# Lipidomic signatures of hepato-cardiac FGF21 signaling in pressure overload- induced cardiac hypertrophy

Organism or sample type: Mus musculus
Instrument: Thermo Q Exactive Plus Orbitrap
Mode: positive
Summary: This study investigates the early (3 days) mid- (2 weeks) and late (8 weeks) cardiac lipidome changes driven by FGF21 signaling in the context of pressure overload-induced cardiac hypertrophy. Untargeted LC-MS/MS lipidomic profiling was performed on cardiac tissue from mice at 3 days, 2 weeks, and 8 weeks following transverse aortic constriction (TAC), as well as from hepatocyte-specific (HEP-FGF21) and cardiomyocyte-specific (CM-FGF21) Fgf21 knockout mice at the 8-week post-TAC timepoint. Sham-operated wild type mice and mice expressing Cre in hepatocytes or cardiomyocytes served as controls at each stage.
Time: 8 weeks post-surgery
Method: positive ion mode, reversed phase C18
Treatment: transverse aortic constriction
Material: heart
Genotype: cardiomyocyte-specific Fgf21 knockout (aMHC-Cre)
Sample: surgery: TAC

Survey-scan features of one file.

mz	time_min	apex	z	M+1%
320.2808	3.71	4.4e5	-	-
211.1555	3.77	4.7e5	-	-
310.2124	3.77	4.1e5	-	-
189.1025	3.86	4.1e5	-	-
252.1787	3.90	4.1e5	-	-
265.2215	3.90	3.6e5	-	-
284.1968	3.93	4.0e5	-	-
163.1079	3.93	3.6e5	-	-
216.1708	3.96	3.8e5	-	-
802.5391	4.02	1.2e6	-	-
188.1647	4.08	4.3e5	-	-
163.0868	4.11	5.0e5	-	-
291.2542	4.14	5.6e5	-	-
285.2365	4.14	5.5e5	-	-
265.2100	4.14	5.1e5	-	-
661.4934	4.14	5.0e5	-	-
304.2383	4.14	4.9e5	-	-
279.1815	4.14	4.8e5	-	-
183.1573	4.14	4.7e5	-	-
212.1476	4.14	4.4e5	-	-
157.0972	4.14	4.4e5	-	-
705.5194	4.14	3.9e5	-	-
308.1967	4.14	3.9e5	-	-
200.1838	4.18	5.8e5	-	-
293.1859	4.18	4.8e5	-	-
193.0973	4.18	4.1e5	-	-
543.3835	4.18	3.8e5	-	-
162.1124	4.24	5.8e5	-	-
178.1076	4.24	4.3e5	-	-
222.1679	4.27	7.1e5	-	-
152.1265	4.33	4.9e5	-	-
223.1555	4.33	4.8e5	-	-
608.4656	4.36	8.3e5	-	-
309.2172	4.39	5.6e5	-	-
293.2447	4.39	5.0e5	-	-
321.2536	4.39	4.8e5	-	-
307.2491	4.39	4.7e5	-	-
319.2492	4.39	4.3e5	-	-
262.1550	4.39	4.1e5	-	-
275.1866	4.42	4.9e5	-	-
